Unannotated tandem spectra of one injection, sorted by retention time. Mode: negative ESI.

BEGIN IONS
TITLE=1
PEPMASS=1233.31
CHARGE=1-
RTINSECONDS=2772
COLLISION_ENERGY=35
448.99 25
478.46 100
664.21 29
682.31 66
767.13 14
821.27 59
879.45 35
939.36 38
982.40 45
1101.26 10
1113.61 21
1159.06 36
1214.90 75
END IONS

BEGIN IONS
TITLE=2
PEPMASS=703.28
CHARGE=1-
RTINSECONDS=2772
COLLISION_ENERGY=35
233.16 8
377.22 6
395.36 22
509.29 28
527.34 100
623.50 4
641.34 10
643.35 6
659.51 3
684.27 3
685.37 53
END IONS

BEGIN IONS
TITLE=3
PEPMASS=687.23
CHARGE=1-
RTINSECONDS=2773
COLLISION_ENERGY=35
311.10 100
327.14 4
507.26 66
657.38 5
END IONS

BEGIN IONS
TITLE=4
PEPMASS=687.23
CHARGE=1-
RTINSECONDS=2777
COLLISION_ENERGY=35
311.12 100
327.14 6
507.23 69
515.34 3
657.29 4
END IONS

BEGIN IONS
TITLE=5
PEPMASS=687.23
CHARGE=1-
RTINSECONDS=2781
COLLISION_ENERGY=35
311.09 100
327.24 3
507.33 67
END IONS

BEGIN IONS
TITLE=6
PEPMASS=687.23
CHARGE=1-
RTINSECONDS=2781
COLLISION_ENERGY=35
311.15 100
312.18 15
507.27 62
508.29 18
END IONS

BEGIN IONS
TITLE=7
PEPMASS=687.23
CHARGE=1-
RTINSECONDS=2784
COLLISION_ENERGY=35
311.10 100
312.19 21
507.25 55
508.26 25
END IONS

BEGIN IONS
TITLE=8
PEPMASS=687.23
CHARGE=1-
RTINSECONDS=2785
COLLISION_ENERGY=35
311.16 100
312.14 68
313.11 17
327.21 4
507.24 26
508.24 72
509.23 27
END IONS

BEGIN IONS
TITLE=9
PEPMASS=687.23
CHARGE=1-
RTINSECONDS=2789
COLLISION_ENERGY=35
311.13 100
312.13 18
507.22 61
508.25 20
END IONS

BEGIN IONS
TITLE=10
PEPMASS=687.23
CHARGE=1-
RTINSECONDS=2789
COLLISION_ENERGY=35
311.17 100
312.14 69
313.14 17
507.28 30
508.25 74
509.27 22
END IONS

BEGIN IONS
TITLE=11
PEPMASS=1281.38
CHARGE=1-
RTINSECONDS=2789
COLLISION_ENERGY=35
747.06 17
959.56 40
1161.30 31
1263.13 100
END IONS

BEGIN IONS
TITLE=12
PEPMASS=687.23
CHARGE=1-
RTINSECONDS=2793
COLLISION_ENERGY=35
311.13 100
312.16 71
313.12 25
507.24 27
508.27 66
509.22 41
END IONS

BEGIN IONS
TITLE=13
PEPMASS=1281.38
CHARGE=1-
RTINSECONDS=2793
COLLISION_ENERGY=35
648.57 100
1251.06 64
END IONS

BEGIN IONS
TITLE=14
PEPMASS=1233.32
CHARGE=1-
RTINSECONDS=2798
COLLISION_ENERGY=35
471.07 42
549.47 38
764.74 100
783.45 65
918.25 55
933.17 96
1112.36 56
1188.52 42
END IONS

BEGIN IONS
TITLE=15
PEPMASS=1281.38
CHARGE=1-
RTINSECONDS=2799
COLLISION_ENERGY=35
1264.58 100
END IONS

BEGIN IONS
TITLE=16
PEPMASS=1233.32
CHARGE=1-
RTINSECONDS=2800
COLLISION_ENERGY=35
370.28 25
483.40 42
499.79 29
529.29 45
545.41 26
561.16 29
636.11 35
637.16 70
638.29 57
698.20 29
699.23 34
752.09 30
800.96 100
1112.91 88
1158.74 28
1188.39 31
1196.39 21
1213.26 49
END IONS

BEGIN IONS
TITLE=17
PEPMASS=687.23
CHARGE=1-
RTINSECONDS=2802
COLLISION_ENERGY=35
311.09 100
507.21 70
525.33 6
657.29 4
END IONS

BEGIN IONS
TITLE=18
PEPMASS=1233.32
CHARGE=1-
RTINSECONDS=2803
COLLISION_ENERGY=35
504.46 17
545.00 31
600.33 24
630.54 20
637.13 18
643.51 100
706.49 7
800.30 11
890.52 21
906.27 68
916.28 18
1052.13 22
1057.68 14
1127.89 24
1170.36 24
1214.03 26
END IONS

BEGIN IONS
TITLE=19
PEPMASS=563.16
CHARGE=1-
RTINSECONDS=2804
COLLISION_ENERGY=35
269.08 100
311.15 3
325.23 6
337.15 20
354.90 4
431.16 18
443.21 5
519.35 4
END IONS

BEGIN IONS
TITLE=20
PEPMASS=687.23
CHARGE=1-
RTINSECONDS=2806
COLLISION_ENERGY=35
311.15 100
463.20 4
507.23 47
525.30 4
657.33 14
END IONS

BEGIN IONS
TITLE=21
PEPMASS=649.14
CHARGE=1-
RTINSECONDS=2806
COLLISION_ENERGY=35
605.22 100
END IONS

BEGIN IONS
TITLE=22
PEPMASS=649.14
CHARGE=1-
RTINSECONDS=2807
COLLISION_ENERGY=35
488.32 3
605.12 4
606.28 100
612.75 4
END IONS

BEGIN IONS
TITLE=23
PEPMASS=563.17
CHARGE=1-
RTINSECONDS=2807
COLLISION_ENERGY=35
269.12 100
325.15 5
337.13 17
431.19 16
443.20 3
END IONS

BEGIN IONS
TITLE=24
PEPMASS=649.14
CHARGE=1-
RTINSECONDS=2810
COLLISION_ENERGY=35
605.22 100
END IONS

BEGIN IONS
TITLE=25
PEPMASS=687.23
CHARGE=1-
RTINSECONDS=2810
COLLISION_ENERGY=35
311.11 100
331.25 5
463.23 11
507.31 35
525.39 5
657.30 38
END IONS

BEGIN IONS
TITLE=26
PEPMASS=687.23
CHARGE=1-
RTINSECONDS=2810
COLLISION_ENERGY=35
311.16 100
312.20 19
331.17 5
463.21 9
464.25 5
507.24 22
508.27 10
525.35 4
657.26 30
658.29 20
END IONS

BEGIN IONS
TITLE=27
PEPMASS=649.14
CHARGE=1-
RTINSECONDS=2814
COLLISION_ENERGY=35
605.20 100
END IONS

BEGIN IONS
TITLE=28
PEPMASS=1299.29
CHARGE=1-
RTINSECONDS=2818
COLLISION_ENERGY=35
849.11 100
END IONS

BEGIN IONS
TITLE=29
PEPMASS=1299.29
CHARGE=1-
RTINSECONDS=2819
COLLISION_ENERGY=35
545.17 39
605.25 100
648.91 33
722.16 6
1255.87 9
END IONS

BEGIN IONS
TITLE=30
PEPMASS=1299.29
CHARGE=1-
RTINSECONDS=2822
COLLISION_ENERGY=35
937.42 100
END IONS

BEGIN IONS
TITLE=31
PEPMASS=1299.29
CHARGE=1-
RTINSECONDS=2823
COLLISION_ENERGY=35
800.74 67
1178.66 100
END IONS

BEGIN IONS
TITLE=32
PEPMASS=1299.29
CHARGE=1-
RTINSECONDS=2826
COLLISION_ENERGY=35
960.60 100
1123.68 84
END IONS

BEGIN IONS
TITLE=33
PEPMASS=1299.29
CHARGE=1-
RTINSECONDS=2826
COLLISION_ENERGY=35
579.37 91
1099.16 100
1144.42 77
1281.64 51
END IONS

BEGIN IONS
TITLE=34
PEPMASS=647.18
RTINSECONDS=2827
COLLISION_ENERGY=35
245.10 11
315.34 16
330.30 22
335.03 56
353.15 16
377.15 11
397.29 17
398.37 28
430.18 27
434.97 8
451.35 7
455.18 10
460.14 21
471.39 14
475.46 40
514.47 86
526.41 18
558.69 17
573.10 21
591.64 23
599.76 7
601.18 10
602.45 31
610.57 100
611.63 9
617.35 19
628.33 85
629.54 72
END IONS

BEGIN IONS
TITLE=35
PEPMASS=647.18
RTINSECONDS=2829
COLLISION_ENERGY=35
205.03 3
268.05 11
275.13 4
299.04 4
338.45 4
353.21 14
400.43 3
437.22 5
470.20 6
471.27 6
475.26 18
485.60 15
513.46 15
514.62 4
515.29 27
601.27 9
605.38 5
610.56 55
613.40 26
617.35 27
628.47 100
629.38 28
END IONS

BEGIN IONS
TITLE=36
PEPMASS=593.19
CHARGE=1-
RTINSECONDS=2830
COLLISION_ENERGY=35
299.21 10
563.29 100
END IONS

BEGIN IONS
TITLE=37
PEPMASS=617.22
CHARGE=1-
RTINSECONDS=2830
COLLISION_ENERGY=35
225.34 6
269.15 21
289.14 8
319.25 12
337.29 10
367.08 7
383.07 23
397.09 12
399.24 22
403.21 17
409.45 6
425.23 12
441.19 6
455.04 11
483.14 5
485.16 57
497.03 19
513.64 8
531.23 9
537.21 100
544.15 11
557.37 10
570.83 5
573.37 13
581.42 6
597.12 5
598.16 16
599.20 22
END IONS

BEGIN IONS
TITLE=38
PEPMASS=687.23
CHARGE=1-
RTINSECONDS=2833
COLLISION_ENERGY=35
311.14 92
331.29 5
463.19 11
507.31 4
657.26 74
669.27 100
END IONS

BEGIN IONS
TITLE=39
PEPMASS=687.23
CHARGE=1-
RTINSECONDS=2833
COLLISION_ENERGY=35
311.15 100
312.17 16
331.14 6
463.21 13
507.28 4
657.29 72
658.27 32
669.30 67
670.37 26
END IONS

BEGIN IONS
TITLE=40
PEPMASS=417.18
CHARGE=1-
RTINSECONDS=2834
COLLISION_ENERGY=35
187.16 4
237.23 6
241.03 3
343.18 7
357.35 6
371.07 100
373.31 10
375.44 8
398.85 9
END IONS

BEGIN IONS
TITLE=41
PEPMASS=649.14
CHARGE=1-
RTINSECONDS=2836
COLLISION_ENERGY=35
605.18 100
END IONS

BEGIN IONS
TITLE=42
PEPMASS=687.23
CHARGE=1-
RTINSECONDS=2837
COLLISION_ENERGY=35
311.20 100
331.08 4
463.23 13
507.36 4
563.39 4
657.26 89
669.34 98
END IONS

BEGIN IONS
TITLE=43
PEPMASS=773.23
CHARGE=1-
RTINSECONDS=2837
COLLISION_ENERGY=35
307.06 11
337.11 13
357.05 11
361.32 13
405.32 10
417.25 10
433.13 13
447.02 15
500.30 19
577.29 41
581.50 10
588.03 10
592.35 17
601.60 16
611.17 15
685.04 13
686.42 11
699.35 16
701.21 12
714.54 18
725.89 18
728.48 46
729.29 39
737.26 10
741.42 26
742.42 20
743.23 37
755.18 100
END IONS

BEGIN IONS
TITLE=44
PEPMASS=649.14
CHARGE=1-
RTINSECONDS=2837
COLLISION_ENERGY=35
241.07 12
294.03 11
317.30 5
323.19 7
347.06 12
353.10 11
379.90 27
383.21 12
405.64 5
423.99 8
445.21 10
449.44 10
456.69 6
474.45 10
480.06 7
487.81 10
490.77 8
493.13 6
517.30 12
534.51 6
578.08 6
587.38 6
603.85 19
605.40 46
606.41 100
617.38 9
631.59 28
632.83 16
END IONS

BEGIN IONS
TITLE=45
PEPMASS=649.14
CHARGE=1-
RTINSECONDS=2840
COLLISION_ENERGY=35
605.23 100
END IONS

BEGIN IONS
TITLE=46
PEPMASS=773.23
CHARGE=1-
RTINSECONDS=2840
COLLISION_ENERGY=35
282.10 12
296.22 22
305.98 16
311.22 11
357.12 19
427.52 11
449.13 12
505.30 12
560.03 11
563.27 37
565.48 15
566.34 13
575.10 13
593.09 21
594.60 22
608.08 29
664.24 21
690.06 18
699.34 15
714.07 17
726.82 24
728.65 65
729.64 32
737.53 13
742.24 100
743.18 36
754.47 34
755.35 41
END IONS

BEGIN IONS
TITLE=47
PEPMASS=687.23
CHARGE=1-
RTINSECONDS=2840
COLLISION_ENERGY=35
311.09 100
331.19 5
463.25 13
657.28 87
669.27 98
END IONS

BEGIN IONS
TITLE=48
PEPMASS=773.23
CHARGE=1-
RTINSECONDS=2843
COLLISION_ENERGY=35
405.27 18
439.28 16
517.39 19
563.17 21
565.42 26
573.10 18
577.36 20
593.55 19
605.20 20
641.66 53
653.38 32
668.66 19
671.55 18
686.63 26
687.48 56
692.47 18
709.19 45
710.16 17
725.58 38
728.32 24
729.34 67
738.22 18
739.42 17
743.35 35
752.11 30
753.48 14
754.85 49
755.48 100
END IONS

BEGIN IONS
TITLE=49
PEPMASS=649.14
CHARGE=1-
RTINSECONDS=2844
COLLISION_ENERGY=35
605.19 100
619.39 3
END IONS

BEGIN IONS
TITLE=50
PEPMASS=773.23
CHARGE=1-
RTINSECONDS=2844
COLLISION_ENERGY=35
306.06 18
327.21 14
339.26 13
359.22 14
399.97 24
502.47 19
534.25 14
543.30 17
546.50 13
563.44 20
570.32 15
577.19 16
597.65 21
604.57 55
617.71 15
619.54 14
631.36 14
687.74 47
694.50 26
729.08 77
730.14 14
738.00 33
741.48 39
743.27 100
744.40 20
755.42 46
756.46 42
764.21 26
END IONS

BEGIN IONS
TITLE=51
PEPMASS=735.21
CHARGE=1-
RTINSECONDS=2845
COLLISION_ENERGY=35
269.08 18
545.28 32
563.26 100
657.30 5
675.26 3
717.29 13
END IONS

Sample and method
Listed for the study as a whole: Petroselinum crispum, blank sample
MS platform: LTQ-FT (Thermo Fisher Scientific)
Sample: tissue: root; treatment: cultivation shelf grown; cultivar: Paramount; organism: Petroselinum crispum
Study: LC-MS analysis of parsley
